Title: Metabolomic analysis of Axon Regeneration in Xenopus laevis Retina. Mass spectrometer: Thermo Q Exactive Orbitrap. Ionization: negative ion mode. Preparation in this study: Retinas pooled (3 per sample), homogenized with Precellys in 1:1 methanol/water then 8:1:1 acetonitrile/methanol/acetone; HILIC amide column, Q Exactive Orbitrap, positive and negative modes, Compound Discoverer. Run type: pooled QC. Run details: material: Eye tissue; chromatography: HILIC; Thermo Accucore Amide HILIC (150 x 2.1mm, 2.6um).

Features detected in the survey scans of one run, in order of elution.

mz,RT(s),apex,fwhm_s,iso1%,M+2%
197.7992,252,8.0e3,26,-,-
195.8031,252,6.7e3,17,-,-
208.0588,252,5.8e3,14,-,-
602.3026,252,5.0e3,45,31,-
87.7209,252,3.6e3,17,-,-
172.0267,252,3.5e3,38,-,-
556.3180,252,2.4e3,43,-,-
87.7225,252,2.1e3,19,-,-
126.9039,252,2.0e3,52,-,-
222.8112,252,1.9e3,40,-,-
197.8013,253,2.1e4,11,-,-
160.8383,253,1.5e4,13,-,-
209.0614,253,1.4e4,40,-,-
197.8809,253,5.5e3,28,-,-
112.9817,253,5.2e3,21,-,-
195.8833,253,4.9e3,25,-,-
297.8693,253,4.6e3,38,-,-
197.7931,253,3.6e3,46,-,-
195.7984,253,3.2e3,36,-,-
197.7894,253,2.9e3,17,-,-
383.1671,253,2.2e3,55,-,-
87.7213,253,2.0e3,37,-,-
530.3022,253,1.7e3,22,-,-
133.0397,253,1.6e3,34,-,-
105.0182,255,1.5e4,15,-,-
102.9557,255,1.1e4,6,-,-
186.0183,255,9.3e3,26,-,-
129.9935,255,6.7e3,14,-,-
116.0028,255,3.8e3,33,-,-
131.9905,255,3.5e3,33,-,-
299.8663,255,3.3e3,51,-,-
72.9418,255,2.9e3,34,-,-
195.7886,255,2.9e3,39,-,-
197.7853,255,2.7e3,39,-,-
107.9846,255,2.3e3,23,-,-
197.7717,255,2.0e3,17,-,-
195.7756,255,1.6e3,14,-,-
179.8414,258,2.3e4,35,-,-
203.8440,258,2.0e4,37,-,-
163.8462,258,1.7e4,37,-,-
161.8491,258,1.7e4,39,-,-
160.8381,258,1.5e4,29,-,-
248.9606,258,1.3e4,15,-,-
157.8623,258,1.1e4,26,-,-
181.8367,258,9.4e3,24,-,-
217.8653,258,8.1e3,28,-,-
208.8368,258,6.9e3,37,-,-
159.8593,258,6.4e3,11,-,-
195.7383,258,6.1e3,14,-,-
108.9008,258,5.8e3,15,-,-
195.7814,258,5.7e3,17,-,-
165.8433,258,5.4e3,33,-,-
195.8378,258,5.4e3,34,-,-
225.8971,258,4.0e3,32,-,-
70.9448,258,3.4e3,27,-,-
148.9495,258,3.2e3,32,-,-
188.0153,258,3.0e3,27,-,-
166.8346,258,2.8e3,12,-,-
172.9406,258,2.2e3,85,-,-
171.0072,258,2.2e3,18,-,-
160.8200,258,1.9e3,35,-,-
220.8557,258,1.4e3,21,-,-
68.9944,261,1.5e4,10,-,-
288.0880,261,1.9e3,39,-,-
162.8355,262,1.7e4,17,-,-
195.8178,262,9.5e3,41,-,-
197.7327,262,7.5e3,13,-,-
166.0171,262,4.6e3,27,-,-
104.9527,262,4.6e3,14,-,-
199.7290,262,3.6e3,40,-,-
879.1767,262,2.9e3,36,-,-
117.9999,262,2.8e3,23,-,-
898.3390,262,2.1e3,36,-,-
195.7902,262,2.0e3,37,-,-
595.3259,262,1.6e3,58,-,-
568.2687,265,2.1e4,32,33,-
174.0451,265,1.9e4,25,-,-
176.0422,265,1.5e4,22,-,-
197.7797,265,6.6e3,28,-,-
197.8339,265,5.3e3,22,-,-
195.7845,265,4.9e3,13,-,-
207.8433,265,1.8e3,25,-,-
144.0347,265,1.8e3,11,-,-
195.8593,265,1.7e3,43,-,-
204.7989,265,1.5e3,24,-,-
68.9944,267,1.7e4,29,-,-
329.1316,267,1.9e3,24,-,-
425.2045,269,3.0e3,34,-,-
499.7236,271,2.3e4,27,-,-
173.0845,271,2.2e4,24,-,-
125.8992,271,2.2e4,56,-,-
182.8961,271,2.0e4,16,-,-
189.8575,271,2.0e4,28,-,-
497.7266,271,2.0e4,27,6,-
169.8733,271,1.8e4,43,-,-
126.8800,271,1.8e4,9,-,-
202.8021,271,1.7e4,48,-,-
179.9022,271,1.7e4,44,-,-
171.8703,271,1.7e4,33,-,-
501.7206,271,1.4e4,25,-,-
146.9377,271,1.4e4,9,-,-
128.8770,271,1.2e4,9,-,-
215.8682,271,1.2e4,16,-,-
174.8642,271,1.2e4,9,-,-
136.9088,271,1.2e4,9,-,-
184.0741,271,1.0e4,22,-,-
495.7296,271,8.9e3,27,-,-
423.2076,271,8.8e3,37,-,-
125.8718,271,7.9e3,38,-,-
258.8192,271,7.7e3,26,-,-
181.8993,271,7.3e3,37,-,-
105.9593,271,7.0e3,45,-,-
218.8169,271,7.0e3,46,-,-
256.8220,271,6.9e3,42,-,-
168.8748,271,6.7e3,20,-,-
184.8859,271,6.4e3,26,-,-
127.8963,271,6.4e3,48,-,-
204.9435,271,6.1e3,19,-,-
594.3226,271,5.8e3,37,-,-
220.8140,271,5.6e3,46,-,-
124.9904,271,5.6e3,22,-,-
395.1760,271,5.2e3,26,-,-
267.8483,271,5.2e3,27,-,-
188.9327,271,5.1e3,16,-,-
409.1917,271,4.6e3,29,-,-
91.0114,271,4.5e3,18,-,-
261.8133,271,3.9e3,35,-,-
199.8331,271,3.8e3,28,-,-
211.0583,271,3.8e3,46,-,-
186.8831,271,3.8e3,19,-,-
141.8670,271,3.7e3,35,-,-
219.8451,271,3.6e3,43,-,-
239.7603,271,3.3e3,63,-,-
194.9147,271,3.2e3,27,-,-
178.9037,271,3.2e3,32,-,-
275.8245,271,3.1e3,18,-,-
273.8273,271,3.0e3,16,-,-
135.9120,271,2.9e3,56,-,-
191.8545,271,2.8e3,28,-,-
122.8931,271,2.8e3,21,-,-
368.0842,271,2.7e3,30,-,-
221.8421,271,2.6e3,28,-,-
254.1067,271,2.6e3,43,-,-
166.9236,271,2.5e3,25,-,-
91.0256,271,2.5e3,20,-,-
186.0711,271,2.4e3,14,-,-
231.8181,271,2.4e3,20,-,-
83.9740,271,2.3e3,30,-,-
172.0273,271,2.3e3,18,-,-
260.8162,271,2.3e3,17,-,-
199.7874,271,2.2e3,39,-,-
199.8136,271,2.2e3,29,-,-
131.0353,271,2.2e3,29,-,-
191.9298,271,2.2e3,31,-,-
301.8633,271,1.6e3,19,-,-
331.1500,271,1.6e3,27,-,-
166.8354,271,1.5e3,20,-,-
397.1730,271,1.5e3,19,-,-
172.1000,271,1.4e3,13,-,-
125.8981,274,1.2e4,58,-,-
94.9239,274,1.2e4,14,-,-
194.1030,274,9.0e3,25,-,-
197.7338,274,7.8e3,16,-,-
253.8269,274,7.4e3,42,-,-
197.7780,274,7.3e3,39,-,-
197.7971,274,6.7e3,9,-,-
195.7372,274,6.7e3,20,-,-
197.8355,274,5.9e3,32,-,-
195.7826,274,5.7e3,15,-,-
197.8164,274,5.7e3,40,-,-
96.9589,274,5.2e3,19,-,-
164.9266,274,5.1e3,18,-,-
197.8237,274,5.1e3,18,-,-
195.8192,274,4.9e3,37,-,-
241.7579,274,4.9e3,53,-,-
217.8599,274,4.7e3,16,-,-
231.0710,274,3.8e3,32,-,-
197.8389,274,3.2e3,17,-,-
329.1529,274,3.1e3,51,-,-
243.7552,274,3.1e3,51,-,-
195.8414,274,2.7e3,33,-,-
197.8481,274,2.7e3,26,-,-
195.7956,274,2.6e3,43,-,-
154.8977,274,2.5e3,39,-,-
127.8690,274,2.4e3,30,-,-
225.8464,274,2.4e3,44,-,-
129.9748,274,2.4e3,37,-,-
195.7615,274,2.4e3,39,-,-
195.8484,274,2.2e3,39,-,-
387.0782,274,2.2e3,28,-,-
195.7335,274,2.1e3,39,-,-
197.8459,274,2.0e3,42,-,-
195.8502,274,2.0e3,24,-,-
197.7297,274,1.9e3,39,-,-
518.0747,274,1.9e3,60,-,-
172.8702,274,1.7e3,35,-,-
222.8556,274,1.6e3,28,-,-
158.0716,274,1.6e3,19,-,-
789.5334,274,1.4e3,14,-,-
298.9432,274,1.4e3,31,-,-
